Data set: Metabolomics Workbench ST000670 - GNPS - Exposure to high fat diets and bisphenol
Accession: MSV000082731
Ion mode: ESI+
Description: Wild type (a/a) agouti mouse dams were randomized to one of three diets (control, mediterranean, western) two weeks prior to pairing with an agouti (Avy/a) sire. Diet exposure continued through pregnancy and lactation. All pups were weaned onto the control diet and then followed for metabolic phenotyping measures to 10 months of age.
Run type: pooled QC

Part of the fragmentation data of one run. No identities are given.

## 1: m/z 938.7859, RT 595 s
{"mz_values": [88.113, 327.236, 575.506, 577.514, 601.513, 619.462, 621.475, 625.528, 627.529, 665.517, 824.663, 824.684, 899.706, 909.524, 909.693, 909.763, 921.749, 935.878, 938.794], "intensity_values": [79, 10, 33, 80, 23, 21, 13, 20, 44, 12, 13, 12, 930, 15, 14, 455, 22, 11, 999]}

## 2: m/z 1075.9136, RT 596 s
{"mz_values": [184.072, 299.061, 301.060, 355.070, 356.069, 357.069, 358.066, 430.086, 431.088, 432.084, 505.101, 506.103, 793.655, 795.671, 973.719, 1042.251, 1055.853, 1057.909, 1059.286, 1072.430, 1075.911], "intensity_values": [116, 7, 8, 10, 12, 15, 8, 9, 11, 8, 10, 8, 11, 14, 34, 9, 7, 32, 559, 6, 999]}

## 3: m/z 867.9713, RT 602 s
{"mz_values": [184.073, 313.254, 507.437, 509.457, 521.453, 523.476, 533.452, 535.470, 547.470, 549.482, 551.504, 561.487, 563.499, 569.465, 571.473, 575.503, 595.470, 601.521, 603.534, 625.531, 806.505, 806.565, 806.723, 806.786, 806.816, 806.849, 807.582, 851.712], "intensity_values": [124, 15, 73, 227, 116, 82, 184, 219, 202, 51, 69, 223, 51, 17, 18, 128, 43, 48, 76, 18, 23, 581, 999, 25, 19, 20, 36, 34]}

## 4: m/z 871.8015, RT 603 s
{"mz_values": [237.221, 245.227, 261.221, 263.237, 264.240, 311.258, 337.274, 338.277, 547.470, 548.475, 571.472, 572.475, 573.487, 574.489, 575.501, 576.505, 597.486, 598.490, 599.503, 600.506, 601.519, 602.520, 626.521, 836.722, 854.730, 868.735, 868.959], "intensity_values": [12, 13, 21, 35, 20, 17, 26, 15, 16, 22, 47, 104, 665, 999, 77, 132, 37, 80, 452, 839, 35, 77, 11, 66, 672, 19, 43]}

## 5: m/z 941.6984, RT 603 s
{"mz_values": [88.113, 577.519, 578.520, 622.488, 645.487, 646.492, 926.730, 941.698], "intensity_values": [65, 11, 20, 12, 10, 18, 999, 173]}

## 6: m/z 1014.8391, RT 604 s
{"mz_values": [88.113, 361.274, 387.290, 647.503, 649.521, 671.500, 673.521, 966.729, 966.846, 977.760, 994.785, 994.935, 1014.838], "intensity_values": [29, 14, 17, 118, 81, 11, 149, 10, 212, 43, 999, 12, 256]}

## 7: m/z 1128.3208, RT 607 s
{"mz_values": [221.084, 225.042, 239.094, 281.050, 295.102, 299.061, 341.018, 355.070, 359.027, 369.121, 415.035, 429.088, 503.106, 577.124, 651.144, 990.837, 1095.254, 1111.285, 1124.687, 1128.308], "intensity_values": [21, 7, 19, 21, 19, 34, 10, 131, 16, 15, 12, 153, 54, 18, 10, 9, 6, 45, 9, 999]}

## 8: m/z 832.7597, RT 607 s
{"mz_values": [121.101, 184.073, 221.190, 263.237, 311.267, 313.277, 337.281, 339.288, 533.457, 535.473, 537.496, 545.460, 547.472, 549.488, 559.475, 561.490, 563.504, 573.487, 575.505, 577.521, 587.504, 589.522, 601.518, 603.544, 649.524, 815.720, 830.055, 830.104], "intensity_values": [46, 78, 33, 46, 40, 107, 52, 57, 302, 999, 95, 34, 244, 109, 652, 868, 118, 576, 965, 216, 176, 44, 105, 61, 98, 216, 48, 42]}

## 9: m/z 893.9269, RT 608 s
{"mz_values": [88.113, 313.274, 533.459, 535.474, 537.486, 547.470, 549.486, 559.473, 561.489, 573.489, 575.503, 577.518, 587.505, 595.477, 601.519, 603.535, 621.480, 623.508, 625.513, 815.715, 830.055, 832.582, 832.738, 846.659, 846.689, 858.710, 876.725, 877.727], "intensity_values": [22, 26, 53, 226, 31, 70, 153, 144, 176, 213, 273, 62, 54, 24, 23, 38, 21, 43, 26, 63, 21, 137, 999, 32, 24, 56, 40, 46]}

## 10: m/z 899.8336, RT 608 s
{"mz_values": [575.496, 598.492, 599.498, 600.507, 601.512, 602.516, 603.528, 604.530, 864.746, 881.754, 882.757, 896.895], "intensity_values": [30, 50, 211, 579, 999, 844, 139, 107, 52, 31, 816, 44]}

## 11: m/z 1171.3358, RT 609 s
{"mz_values": [59.062, 1125.723, 1133.317, 1169.342, 1171.344], "intensity_values": [37, 8, 103, 495, 999]}

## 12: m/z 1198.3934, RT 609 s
{"mz_values": [88.113, 1133.276, 1133.320, 1169.341, 1171.024, 1171.348, 1171.630, 1171.943, 1198.396], "intensity_values": [121, 20, 30, 175, 13, 999, 13, 18, 576]}
